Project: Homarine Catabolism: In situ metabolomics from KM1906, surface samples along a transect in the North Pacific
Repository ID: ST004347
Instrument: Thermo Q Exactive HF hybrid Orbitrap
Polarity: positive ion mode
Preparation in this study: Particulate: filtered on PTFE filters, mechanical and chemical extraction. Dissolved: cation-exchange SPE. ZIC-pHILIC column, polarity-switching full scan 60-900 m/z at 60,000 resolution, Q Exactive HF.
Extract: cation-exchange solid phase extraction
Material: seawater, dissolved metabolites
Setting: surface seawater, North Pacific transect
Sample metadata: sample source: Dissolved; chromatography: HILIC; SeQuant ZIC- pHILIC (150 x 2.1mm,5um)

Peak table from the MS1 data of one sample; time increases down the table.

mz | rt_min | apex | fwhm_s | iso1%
331.083 | 8.38 | 2.0e4 | 10 | -
96.033 | 8.38 | 1.5e4 | 21 | -
193.010 | 8.40 | 4.9e4 | 25 | -
199.018 | 8.40 | 3.9e4 | 21 | -
324.217 | 8.40 | 1.5e4 | 9 | -
107.050 | 8.41 | 3.6e4 | 21 | -
77.039 | 8.41 | 2.8e4 | 49 | -
140.143 | 8.43 | 2.2e4 | 9 | -
216.107 | 8.43 | 2.1e4 | 20 | -
230.065 | 8.43 | 1.9e4 | 54 | -
167.922 | 8.45 | 3.4e4 | 19 | -
276.128 | 8.45 | 2.5e4 | 9 | -
198.076 | 8.45 | 1.6e4 | 16 | -
162.113 | 8.46 | 7.5e4 | 18 | -
337.983 | 8.46 | 4.8e4 | 19 | -
138.028 | 8.46 | 4.5e4 | 20 | -
258.118 | 8.46 | 4.1e4 | 19 | -
140.054 | 8.46 | 3.1e4 | 19 | -
132.066 | 8.46 | 2.2e4 | 17 | -
288.014 | 8.46 | 2.0e4 | 133 | -
439.891 | 8.46 | 1.7e4 | 13 | -
154.086 | 8.46 | 1.7e4 | 18 | -
165.924 | 8.48 | 3.5e4 | 15 | -
149.971 | 8.48 | 2.9e4 | 15 | -
128.071 | 8.48 | 1.8e4 | 20 | -
145.986 | 8.48 | 1.8e4 | 26 | -
88.022 | 8.48 | 1.7e4 | 22 | -
176.039 | 8.48 | 1.7e4 | 18 | -
259.170 | 8.48 | 1.6e4 | 21 | -
156.052 | 8.49 | 5.8e4 | 19 | -
335.986 | 8.49 | 4.4e4 | 17 | -
185.068 | 8.49 | 3.7e4 | 15 | -
113.033 | 8.49 | 3.1e4 | 18 | -
60.058 | 8.49 | 2.7e4 | 14 | -
147.973 | 8.49 | 2.3e4 | 20 | -
134.081 | 8.49 | 2.1e4 | 24 | -
228.144 | 8.49 | 2.1e4 | 21 | -
196.081 | 8.49 | 2.0e4 | 55 | -
201.116 | 8.49 | 1.9e4 | 15 | -
105.069 | 8.49 | 1.8e4 | 53 | -
157.097 | 8.51 | 2.4e4 | 41 | -
114.055 | 8.51 | 2.2e4 | 20 | -
140.082 | 8.51 | 1.5e4 | 14 | -
140.871 | 8.52 | 2.1e4 | 12 | -
73.040 | 8.52 | 1.7e4 | 8 | -
148.097 | 8.54 | 4.4e4 | 22 | -
156.038 | 8.54 | 2.4e4 | 16 | -
144.063 | 8.58 | 3.2e4 | 21 | -
142.869 | 8.58 | 2.2e4 | 12 | -
164.092 | 8.58 | 2.1e4 | 95 | -
129.066 | 8.58 | 2.0e4 | 24 | -
179.064 | 8.58 | 1.9e4 | 40 | -
236.149 | 8.60 | 4.0e4 | 18 | -
178.108 | 8.60 | 3.8e4 | 24 | -
225.087 | 8.60 | 2.6e4 | 22 | -
95.019 | 8.60 | 1.8e4 | 9 | -
128.107 | 8.60 | 1.7e4 | 22 | -
84.081 | 8.60 | 1.6e4 | 9 | -
123.028 | 8.62 | 2.5e4 | 18 | -
106.075 | 8.62 | 1.7e4 | 55 | -
147.048 | 8.65 | 1.8e4 | 19 | -
153.091 | 8.65 | 1.7e4 | 18 | -
141.955 | 8.65 | 1.7e4 | 16 | -
397.916 | 8.66 | 1.7e4 | 21 | -
165.058 | 8.68 | 3.9e4 | 15 | -
173.092 | 8.68 | 2.7e4 | 17 | -
355.935 | 8.68 | 1.8e4 | 4 | -
286.118 | 8.68 | 1.7e4 | 12 | -
357.099 | 8.68 | 1.5e4 | 51 | -
186.186 | 8.69 | 2.4e4 | 59 | -
180.102 | 8.69 | 2.2e4 | 39 | -
129.102 | 8.71 | 2.5e4 | 39 | -
244.264 | 8.71 | 2.1e4 | 15 | -
189.124 | 8.71 | 1.7e4 | 17 | -
113.060 | 8.71 | 1.6e4 | 11 | -
79.125 | 8.72 | 2.7e4 | 13 | -
304.248 | 8.72 | 1.6e4 | 18 | -
188.948 | 8.72 | 1.5e4 | 32 | -
81.135 | 8.74 | 2.1e4 | 10 | -
202.108 | 8.74 | 1.8e4 | 26 | -
143.082 | 8.76 | 2.0e4 | 20 | -
413.052 | 8.76 | 1.8e4 | 85 | -
170.100 | 8.77 | 5.8e4 | 17 | -
243.207 | 8.77 | 1.6e4 | 11 | -
376.117 | 8.77 | 1.5e4 | 13 | -
125.130 | 8.79 | 7.7e4 | 19 | -
217.118 | 8.79 | 2.3e4 | 62 | -
120.066 | 8.79 | 1.9e4 | 24 | -
141.984 | 8.79 | 1.7e4 | 30 | -
447.347 | 8.79 | 1.6e4 | 10 | -
456.884 | 8.80 | 1.6e4 | 10 | -
125.082 | 8.80 | 1.5e4 | 10 | -
210.093 | 8.82 | 2.2e4 | 18 | -
252.144 | 8.82 | 1.8e4 | 30 | -
395.920 | 8.82 | 1.6e4 | 21 | -
154.086 | 8.82 | 1.5e4 | 13 | -
229.082 | 8.83 | 5.4e4 | 17 | -
144.081 | 8.83 | 2.3e4 | 25 | -
122.072 | 8.83 | 2.1e4 | 23 | -
126.066 | 8.83 | 1.7e4 | 11 | -
96.056 | 8.85 | 6.0e4 | 13 | -
216.095 | 8.85 | 5.9e4 | 93 | -
96.045 | 8.85 | 5.8e4 | 16 | -
85.052 | 8.85 | 5.7e4 | 6 | -
120.056 | 8.85 | 4.4e4 | 11 | -
123.056 | 8.85 | 4.3e4 | 16 | -
69.045 | 8.85 | 4.1e4 | 24 | -
107.061 | 8.85 | 3.0e4 | 16 | -
70.041 | 8.85 | 2.8e4 | 11 | -
113.071 | 8.85 | 2.4e4 | 75 | -
120.081 | 8.85 | 2.2e4 | 14 | -
153.077 | 8.85 | 1.8e4 | 26 | -
121.051 | 8.85 | 1.8e4 | 14 | -
135.067 | 8.85 | 1.6e4 | 19 | -
289.249 | 8.85 | 1.5e4 | 18 | -
137.984 | 8.88 | 4.9e4 | 36 | -
342.108 | 8.88 | 1.7e4 | 19 | -
316.189 | 8.89 | 3.2e4 | 47 | -
252.025 | 8.89 | 2.1e4 | 42 | -
84.081 | 8.89 | 2.0e4 | 45 | -
188.128 | 8.89 | 1.9e4 | 17 | -
288.290 | 8.89 | 1.9e4 | 21 | -
157.029 | 8.89 | 1.9e4 | 5 | -
218.212 | 8.89 | 1.8e4 | 9 | -
193.134 | 8.89 | 1.7e4 | 74 | -
130.134 | 8.89 | 1.7e4 | 19 | -
150.128 | 8.89 | 1.6e4 | 6 | -
105.034 | 8.89 | 1.5e4 | 27 | -
168.946 | 8.91 | 5.7e4 | 34 | -
224.128 | 8.91 | 4.4e4 | 18 | -
155.118 | 8.91 | 1.9e4 | 58 | -
140.082 | 8.91 | 1.9e4 | 114 | -
213.094 | 8.91 | 1.8e4 | 12 | -
151.097 | 8.91 | 1.8e4 | 7 | -
107.086 | 8.91 | 1.7e4 | 88 | -
230.048 | 8.93 | 5.0e4 | 18 | -
152.128 | 8.93 | 1.6e4 | 16 | -
234.918 | 8.94 | 6.0e4 | 33 | -
356.881 | 8.94 | 5.3e4 | 39 | -
213.060 | 8.94 | 5.2e4 | 17 | -
235.042 | 8.94 | 2.3e4 | 19 | -
332.186 | 8.96 | 1.5e4 | 7 | -
154.059 | 8.97 | 2.1e4 | 11 | -
279.903 | 8.97 | 2.0e4 | 45 | -
255.021 | 8.97 | 1.9e4 | 18 | -
125.038 | 8.97 | 1.7e4 | 33 | -
96.033 | 8.97 | 1.7e4 | 8 | -
123.067 | 8.97 | 1.5e4 | 19 | -
144.928 | 8.99 | 7.0e4 | 45 | -
155.082 | 8.99 | 4.6e4 | 17 | -
240.919 | 8.99 | 4.1e4 | 35 | -
134.097 | 8.99 | 2.2e4 | 6 | -
188.027 | 9.00 | 3.0e4 | 34 | -
134.064 | 9.00 | 2.2e4 | 86 | -
162.907 | 9.00 | 1.6e4 | 28 | -
136.112 | 9.00 | 1.6e4 | 15 | -
114.067 | 9.00 | 1.6e4 | 38 | -
537.167 | 9.00 | 1.6e4 | 4 | -
225.135 | 9.00 | 1.5e4 | 8 | -
170.154 | 9.02 | 1.9e4 | 28 | -
97.065 | 9.02 | 1.6e4 | 8 | -
284.295 | 9.02 | 1.5e4 | 37 | -
127.050 | 9.03 | 7.1e4 | 18 | -
256.059 | 9.03 | 3.8e4 | 34 | -
77.039 | 9.03 | 3.2e4 | 46 | -
194.103 | 9.03 | 2.7e4 | 30 | -
253.080 | 9.03 | 1.9e4 | 15 | -
118.050 | 9.03 | 1.7e4 | 19 | -
142.996 | 9.03 | 1.7e4 | 20 | -
106.972 | 9.05 | 1.6e4 | 9 | -
60.058 | 9.07 | 3.0e4 | 46 | -
120.973 | 9.07 | 1.7e4 | 12 | -
141.114 | 9.08 | 6.6e4 | 5 | -
100.040 | 9.08 | 4.4e4 | 19 | -
162.929 | 9.08 | 3.3e4 | 38 | -
205.947 | 9.08 | 2.5e4 | 16 | -
128.107 | 9.08 | 1.9e4 | 15 | -
151.112 | 9.08 | 1.6e4 | 8 | -
78.956 | 9.10 | 2.7e4 | 31 | -
280.900 | 9.10 | 2.0e4 | 30 | -
275.928 | 9.10 | 1.9e4 | 19 | -
158.118 | 9.10 | 1.9e4 | 98 | -
216.160 | 9.10 | 1.7e4 | 10 | -
384.359 | 9.10 | 1.7e4 | 65 | -
290.035 | 9.10 | 1.6e4 | 24 | -
318.939 | 9.10 | 1.6e4 | 6 | -
250.051 | 9.11 | 5.4e4 | 61 | -
300.885 | 9.11 | 4.9e4 | 34 | -
195.000 | 9.11 | 2.9e4 | 15 | -
203.956 | 9.11 | 2.6e4 | 32 | -
122.007 | 9.11 | 2.3e4 | 46 | -
227.264 | 9.11 | 2.0e4 | 29 | -
416.848 | 9.11 | 1.8e4 | 27 | -
106.075 | 9.11 | 1.7e4 | 27 | -
186.944 | 9.11 | 1.7e4 | 19 | -
342.108 | 9.11 | 1.6e4 | 8 | -
142.080 | 9.13 | 3.3e4 | 16 | -
96.958 | 9.13 | 2.9e4 | 40 | -
378.863 | 9.13 | 2.6e4 | 29 | -
291.069 | 9.13 | 2.2e4 | 42 | -
152.071 | 9.13 | 1.9e4 | 24 | -
154.086 | 9.13 | 1.9e4 | 21 | -
274.911 | 9.13 | 1.8e4 | 22 | -
120.096 | 9.14 | 3.4e4 | 18 | -
199.127 | 9.14 | 2.2e4 | 18 | -
314.147 | 9.14 | 1.8e4 | 33 | -
143.082 | 9.14 | 1.7e4 | 9 | -
124.041 | 9.14 | 1.7e4 | 19 | -
118.089 | 9.14 | 1.6e4 | 8 | -
335.979 | 9.16 | 4.2e4 | 38 | -
247.129 | 9.16 | 3.1e4 | 20 | -
145.097 | 9.16 | 2.2e4 | 29 | -
207.071 | 9.16 | 2.2e4 | 13 | -
422.870 | 9.16 | 1.8e4 | 26 | -
210.930 | 9.16 | 1.8e4 | 40 | -
202.922 | 9.17 | 3.4e4 | 23 | -
124.112 | 9.17 | 2.8e4 | 16 | -
338.870 | 9.17 | 2.3e4 | 43 | -
75.097 | 9.17 | 1.9e4 | 14 | -
316.285 | 9.17 | 1.5e4 | 17 | -
174.113 | 9.19 | 1.6e4 | 14 | -
230.065 | 9.19 | 1.6e4 | 13 | -
201.092 | 9.19 | 1.5e4 | 10 | -
373.095 | 9.20 | 5.3e4 | 19 | -
167.079 | 9.20 | 4.0e4 | 16 | -
195.122 | 9.20 | 3.0e4 | 33 | -
117.074 | 9.20 | 2.7e4 | 18 | -
168.066 | 9.20 | 2.1e4 | 33 | -
96.033 | 9.20 | 1.9e4 | 14 | -
87.064 | 9.20 | 1.8e4 | 51 | -
266.101 | 9.20 | 1.8e4 | 20 | -
416.374 | 9.20 | 1.7e4 | 18 | -
161.983 | 9.20 | 1.5e4 | 14 | -
256.118 | 9.22 | 2.1e4 | 20 | -
294.973 | 9.22 | 1.6e4 | 17 | -
140.144 | 9.23 | 1.7e4 | 67 | -
144.102 | 9.23 | 1.7e4 | 24 | -
142.080 | 9.25 | 3.3e4 | 8 | -
110.060 | 9.25 | 1.7e4 | 21 | -
340.349 | 9.25 | 1.7e4 | 42 | -
120.102 | 9.27 | 3.3e4 | 21 | -
184.061 | 9.27 | 2.5e4 | 35 | -
157.029 | 9.27 | 1.8e4 | 18 | -
224.092 | 9.27 | 1.6e4 | 11 | -
140.021 | 9.27 | 1.5e4 | 7 | -
126.075 | 9.27 | 1.5e4 | 13 | -
182.081 | 9.28 | 2.2e4 | 18 | -
288.290 | 9.28 | 2.1e4 | 37 | -
227.266 | 9.28 | 1.9e4 | 26 | -
153.077 | 9.28 | 1.6e4 | 31 | -
104.107 | 9.30 | 5.0e4 | 38 | -
418.153 | 9.30 | 2.6e4 | 20 | -
332.186 | 9.31 | 2.0e4 | 16 | -
88.022 | 9.33 | 2.0e4 | 42 | -
252.145 | 9.33 | 1.8e4 | 28 | -
113.060 | 9.33 | 1.6e4 | 40 | -
196.081 | 9.33 | 1.6e4 | 4 | -
254.824 | 9.34 | 2.7e4 | 17 | -
198.918 | 9.34 | 2.1e4 | 23 | -
231.875 | 9.34 | 2.0e4 | 17 | -
407.953 | 9.34 | 2.0e4 | 20 | -
104.024 | 9.34 | 1.8e4 | 16 | -
409.950 | 9.36 | 2.5e4 | 19 | -
115.051 | 9.36 | 1.8e4 | 23 | -
416.217 | 9.36 | 1.6e4 | 12 | -
141.114 | 9.37 | 5.6e4 | 17 | -
140.904 | 9.37 | 4.5e4 | 20 | -
351.991 | 9.37 | 3.8e4 | 24 | -
112.040 | 9.37 | 3.0e4 | 23 | -
288.156 | 9.37 | 2.4e4 | 22 | -
476.858 | 9.37 | 1.8e4 | 27 | -
198.011 | 9.39 | 3.8e4 | 16 | -
205.993 | 9.39 | 2.6e4 | 19 | -
233.872 | 9.39 | 2.0e4 | 15 | -
198.149 | 9.39 | 1.8e4 | 13 | -
307.129 | 9.39 | 1.7e4 | 17 | -
182.033 | 9.39 | 1.6e4 | 19 | -
97.065 | 9.39 | 1.6e4 | 14 | -
196.865 | 9.41 | 4.3e4 | 20 | -
157.170 | 9.41 | 1.8e4 | 27 | -
153.091 | 9.41 | 1.7e4 | 65 | -
216.940 | 9.41 | 1.5e4 | 22 | -
96.922 | 9.42 | 3.8e4 | 24 | -
198.862 | 9.44 | 4.3e4 | 21 | -
174.113 | 9.44 | 1.7e4 | 21 | -
156.102 | 9.44 | 1.5e4 | 6 | -
138.907 | 9.45 | 6.1e4 | 21 | -
148.035 | 9.45 | 4.9e4 | 56 | -
294.033 | 9.45 | 4.8e4 | 27 | -
156.984 | 9.45 | 3.2e4 | 25 | -
520.356 | 9.45 | 2.1e4 | 23 | -
276.145 | 9.45 | 2.0e4 | 11 | -
314.147 | 9.45 | 1.9e4 | 37 | -
208.170 | 9.45 | 1.5e4 | 26 | -
167.107 | 9.47 | 2.0e4 | 174 | -
294.155 | 9.47 | 1.8e4 | 16 | -
258.818 | 9.47 | 1.8e4 | 16 | -
202.108 | 9.47 | 1.7e4 | 25 | -
369.135 | 9.47 | 1.7e4 | 18 | -
230.065 | 9.47 | 1.6e4 | 6 | -
349.995 | 9.48 | 4.9e4 | 25 | -
256.821 | 9.48 | 3.3e4 | 20 | -
458.847 | 9.48 | 2.2e4 | 24 | -
284.295 | 9.48 | 1.6e4 | 23 | -
244.118 | 9.50 | 4.9e4 | 66 | -
121.975 | 9.50 | 2.7e4 | 26 | -
314.779 | 9.50 | 1.8e4 | 15 | -
183.161 | 9.51 | 3.1e4 | 69 | -
241.004 | 9.51 | 2.0e4 | 47 | -
420.333 | 9.53 | 1.6e4 | 12 | -
179.064 | 9.53 | 1.6e4 | 40 | -
174.994 | 9.53 | 1.6e4 | 21 | -
143.082 | 9.55 | 5.1e4 | 17 | -
226.108 | 9.55 | 3.3e4 | 47 | -
289.176 | 9.55 | 2.1e4 | 47 | -
214.943 | 9.56 | 2.2e4 | 21 | -
141.030 | 9.56 | 1.9e4 | 12 | -
198.149 | 9.58 | 1.7e4 | 47 | -
164.971 | 9.58 | 1.7e4 | 112 | -
123.067 | 9.58 | 1.5e4 | 23 | -
304.249 | 9.58 | 1.5e4 | 31 | -
188.948 | 9.60 | 1.7e4 | 102 | -
276.895 | 9.63 | 3.6e4 | 20 | -
336.862 | 9.63 | 2.3e4 | 25 | -
133.105 | 9.63 | 1.7e4 | 17 | -
420.332 | 9.64 | 2.2e4 | 51 | -
469.939 | 9.64 | 2.0e4 | 77 | -
126.066 | 9.64 | 1.9e4 | 109 | -
155.950 | 9.64 | 1.8e4 | 14 | -
145.097 | 9.64 | 1.7e4 | 14 | -
140.107 | 9.66 | 2.0e4 | 73 | -
283.129 | 9.66 | 1.6e4 | 9 | -
68.050 | 9.67 | 1.6e4 | 89 | -
221.922 | 9.67 | 1.5e4 | 9 | -
77.039 | 9.69 | 2.7e4 | 31 | -
120.941 | 9.69 | 1.8e4 | 15 | -
60.058 | 9.71 | 4.0e4 | 41 | -
318.028 | 9.71 | 1.5e4 | 34 | -
148.039 | 9.72 | 1.8e4 | 49 | -
187.144 | 9.74 | 3.7e4 | 16 | -
200.968 | 9.74 | 2.4e4 | 134 | -
224.071 | 9.74 | 1.6e4 | 6 | -
134.081 | 9.75 | 5.7e4 | 17 | -
212.033 | 9.75 | 4.0e4 | 57 | -
166.975 | 9.75 | 3.0e4 | 21 | -
473.113 | 9.75 | 1.9e4 | 37 | -
162.907 | 9.77 | 1.6e4 | 11 | -
142.080 | 9.80 | 2.1e4 | 22 | -
227.264 | 9.80 | 2.1e4 | 28 | -
151.097 | 9.80 | 2.1e4 | 51 | -
264.145 | 9.80 | 2.0e4 | 9 | -
73.085 | 9.80 | 1.8e4 | 57 | -
290.035 | 9.80 | 1.7e4 | 32 | -
114.067 | 9.80 | 1.6e4 | 48 | -
208.935 | 9.81 | 4.3e4 | 188 | -
136.047 | 9.81 | 2.9e4 | 18 | -
222.950 | 9.81 | 2.0e4 | 211 | -
266.101 | 9.81 | 2.0e4 | 86 | -
193.095 | 9.81 | 2.0e4 | 88 | -
216.160 | 9.81 | 1.8e4 | 7 | -
188.128 | 9.81 | 1.8e4 | 42 | -
174.113 | 9.81 | 1.7e4 | 89 | -
106.066 | 9.81 | 1.6e4 | 21 | -
162.113 | 9.83 | 5.2e4 | 20 | -
120.056 | 9.83 | 2.2e4 | 38 | -
145.986 | 9.83 | 1.9e4 | 11 | -
353.906 | 9.83 | 1.8e4 | 21 | -
256.059 | 9.85 | 3.8e4 | 44 | -
277.099 | 9.85 | 1.6e4 | 22 | -
178.107 | 9.86 | 4.0e4 | 25 | -
170.154 | 9.88 | 1.8e4 | 22 | -
201.087 | 9.88 | 1.8e4 | 14 | -
680.481 | 9.88 | 1.8e4 | 8 | -
278.212 | 9.88 | 1.7e4 | 8 | -
271.129 | 9.88 | 1.5e4 | 16 | -
157.170 | 9.89 | 1.9e4 | 39 | -
284.295 | 9.89 | 1.6e4 | 23 | -
146.118 | 9.91 | 2.3e4 | 16 | -
248.046 | 9.91 | 2.2e4 | 11 | -
228.123 | 9.91 | 2.1e4 | 22 | -
116.053 | 9.91 | 2.0e4 | 59 | -
319.001 | 9.91 | 2.0e4 | 17 | -
129.957 | 9.91 | 1.7e4 | 21 | -
207.028 | 9.91 | 1.6e4 | 12 | -
253.029 | 9.92 | 4.5e4 | 15 | -
224.113 | 9.92 | 3.1e4 | 23 | -
144.081 | 9.92 | 2.2e4 | 4 | -
261.144 | 9.92 | 1.7e4 | 93 | -
552.872 | 9.92 | 1.7e4 | 41 | -
106.053 | 9.92 | 1.6e4 | 18 | -
105.034 | 9.92 | 1.5e4 | 89 | -
170.072 | 9.92 | 1.5e4 | 11 | -
179.074 | 9.94 | 6.0e4 | 17 | -
166.054 | 9.94 | 2.3e4 | 15 | -
294.877 | 9.94 | 1.7e4 | 27 | -
141.114 | 9.97 | 6.0e4 | 109 | -
188.027 | 9.97 | 2.9e4 | 46 | -
102.055 | 9.97 | 2.0e4 | 24 | -
209.013 | 9.97 | 1.6e4 | 10 | -
96.033 | 9.98 | 1.7e4 | 53 | -
